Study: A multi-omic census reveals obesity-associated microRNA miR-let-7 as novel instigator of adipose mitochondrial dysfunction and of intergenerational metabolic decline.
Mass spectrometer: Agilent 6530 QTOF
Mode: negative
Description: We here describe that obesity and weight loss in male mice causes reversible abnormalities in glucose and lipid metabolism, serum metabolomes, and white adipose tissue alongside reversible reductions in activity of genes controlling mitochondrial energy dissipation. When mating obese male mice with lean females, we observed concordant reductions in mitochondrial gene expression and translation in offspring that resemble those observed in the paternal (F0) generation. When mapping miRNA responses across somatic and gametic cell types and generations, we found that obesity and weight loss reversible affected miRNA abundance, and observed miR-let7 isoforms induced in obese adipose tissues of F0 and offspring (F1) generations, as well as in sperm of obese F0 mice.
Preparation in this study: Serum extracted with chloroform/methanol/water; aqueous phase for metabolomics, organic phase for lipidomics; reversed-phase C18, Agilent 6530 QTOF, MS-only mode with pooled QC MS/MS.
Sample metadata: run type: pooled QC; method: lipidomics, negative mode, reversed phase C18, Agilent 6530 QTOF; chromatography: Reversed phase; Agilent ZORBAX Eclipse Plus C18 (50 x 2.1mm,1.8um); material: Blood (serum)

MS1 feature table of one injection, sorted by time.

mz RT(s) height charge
1059.581 335 1.3e3 -
155.002 336 2.4e3 -
283.032 336 2.1e3 -
217.121 336 2.0e3 -
1058.584 336 1.9e3 1
841.601 337 2.9e3 -
1064.601 337 2.4e3 1
165.040 337 2.0e3 -
150.996 337 1.2e3 -
225.059 338 1.7e3 -
435.344 338 1.2e3 -
453.393 338 2.3e3 -
269.090 338 1.9e3 -
1140.586 338 1.3e3 1
447.032 338 1.2e3 -
728.517 338 1.1e3 -
644.526 339 1.6e3 -
908.594 339 1.4e3 1
219.003 339 1.2e3 -
291.007 339 3.0e3 -
309.175 339 1.7e3 -
113.070 340 1.9e3 -
563.465 340 1.4e3 -
254.218 340 1.3e3 -
469.028 340 3.1e3 -
209.003 340 1.7e3 -
341.112 340 1.7e3 -
195.083 340 1.4e3 -
874.596 340 1.4e3 -
335.033 340 1.3e3 -
422.131 341 1.5e3 -
276.991 341 1.4e3 -
551.032 341 1.3e3 -
806.582 341 1.3e3 1
101.019 341 1.2e3 -
306.025 341 2.6e3 -
101.002 341 1.9e3 -
285.180 341 1.8e3 -
373.013 341 1.6e3 -
880.602 341 1.3e3 1
223.178 341 1.1e3 -
545.014 342 1.7e3 -
341.109 342 1.7e3 -
284.266 342 1.1e3 -
143.991 342 3.2e3 -
856.602 342 2.7e3 1
1482.905 342 2.6e3 1
780.517 342 2.0e3 1
253.031 342 1.7e3 -
212.098 342 1.1e3 -
910.523 343 2.6e3 1
992.527 343 1.8e3 1
61.988 343 1.7e3 -
776.560 343 1.2e3 1
934.611 343 1.1e3 1
781.516 343 1.1e3 -
876.611 344 2.8e3 1
798.529 344 1.8e3 -
1090.617 344 2.7e3 1
752.524 344 2.1e3 1
778.593 344 1.9e3 1
572.479 344 1.7e3 1
886.530 344 1.6e3 -
154.998 345 2.1e3 -
752.535 345 1.8e3 1
650.496 345 1.6e3 1
1166.601 345 1.5e3 1
582.507 345 1.5e3 -
297.083 345 1.2e3 -
1084.601 345 2.2e3 1
374.992 345 2.1e3 -
902.577 345 1.5e3 -
700.524 346 3.3e3 1
788.619 346 1.8e3 -
723.730 346 1.1e3 -
806.533 346 2.0e3 -
212.095 346 1.3e3 -
627.537 347 2.0e3 -
639.565 347 1.4e3 -
577.445 347 1.3e3 -
285.179 348 1.4e3 -
867.629 348 1.1e3 -
335.218 348 1.7e3 -
186.041 348 1.1e3 -
656.884 349 1.5e3 -
928.823 349 1.2e3 -
653.467 349 2.3e3 1
217.122 349 1.9e3 -
520.909 349 1.5e3 -
792.857 349 1.2e3 -
212.098 350 1.5e3 -
812.623 351 1.7e3 1
282.252 351 1.2e3 -
644.527 352 3.0e3 1
929.627 352 2.5e3 1
726.537 352 2.3e3 1
856.592 352 1.4e3 -
923.591 352 2.4e3 -
292.033 352 2.1e3 -
309.176 352 1.5e3 -
946.579 352 1.3e3 1
753.599 352 1.1e3 -
873.605 352 1.1e3 -
236.971 353 1.6e3 -
186.038 353 1.3e3 -
135.028 353 1.5e3 -
156.027 353 1.1e3 -
802.609 354 1.1e3 1
511.349 355 2.0e3 -
171.132 355 1.7e3 -
212.097 355 1.3e3 -
775.551 355 2.1e3 1
900.613 355 1.3e3 -
306.022 355 1.2e3 -
1026.596 356 2.9e3 1
155.002 356 2.3e3 -
101.001 356 1.3e3 -
219.006 356 1.1e3 -
217.162 357 1.2e3 -
284.268 357 1.1e3 -
489.390 358 2.2e3 1
736.527 358 1.5e3 -
1190.602 358 1.2e3 -
297.081 358 1.1e3 -
838.638 358 2.2e3 -
294.178 358 1.8e3 -
1114.616 358 1.7e3 1
779.617 358 1.6e3 -
467.407 358 1.5e3 1
918.621 359 2.3e3 -
1108.600 359 1.5e3 1
179.057 359 1.3e3 -
830.558 359 1.3e3 -
353.212 359 1.3e3 -
856.599 359 1.1e3 -
772.624 360 3.4e3 1
778.617 360 2.3e3 -
292.023 360 1.6e3 -
839.644 360 1.4e3 -
920.635 360 1.1e3 1
740.599 360 1.5e3 1
988.549 360 1.4e3 1
622.538 360 1.3e3 1
907.550 360 1.1e3 -
800.622 361 1.4e3 -
840.588 361 1.3e3 -
976.623 361 2.5e3 1
906.558 361 1.8e3 -
919.625 361 1.5e3 -
577.446 361 1.1e3 -
369.299 362 2.8e3 -
284.265 362 1.5e3 -
746.528 362 1.4e3 -
902.603 362 2.7e3 1
925.657 362 1.7e3 -
873.571 363 3.0e3 -
637.468 363 2.0e3 1
311.170 363 1.2e3 -
984.601 363 1.1e3 -
760.528 363 2.2e3 1
878.567 363 1.4e3 -
628.548 363 1.1e3 -
1013.557 364 1.5e3 1
284.268 364 1.4e3 -
767.836 364 1.3e3 -
449.147 364 1.1e3 -
225.006 364 1.9e3 -
770.602 365 2.2e3 1
393.372 365 1.5e3 -
369.360 365 1.4e3 -
874.591 365 1.2e3 1
1198.632 365 1.2e3 1
1006.543 365 1.2e3 -
1012.554 365 2.4e3 -
796.582 365 2.1e3 1
582.543 365 2.1e3 1
1028.612 365 1.8e3 1
826.634 365 1.4e3 -
924.576 365 1.3e3 -
450.363 365 1.2e3 -
1116.630 366 2.5e3 1
288.015 366 1.8e3 -
393.370 366 1.3e3 -
1189.754 366 1.3e3 1
305.214 366 2.5e3 -
1110.614 366 1.6e3 1
155.028 366 1.2e3 -
1010.609 366 1.1e3 -
297.083 367 1.2e3 -
101.003 367 1.8e3 -
798.637 367 1.6e3 1
195.081 367 1.4e3 -
1192.615 367 1.3e3 1
762.540 367 1.3e3 1
309.178 368 1.6e3 -
320.999 368 1.5e3 -
770.588 368 1.3e3 -
284.266 368 1.2e3 -
217.122 368 2.0e3 -
792.856 368 1.5e3 -
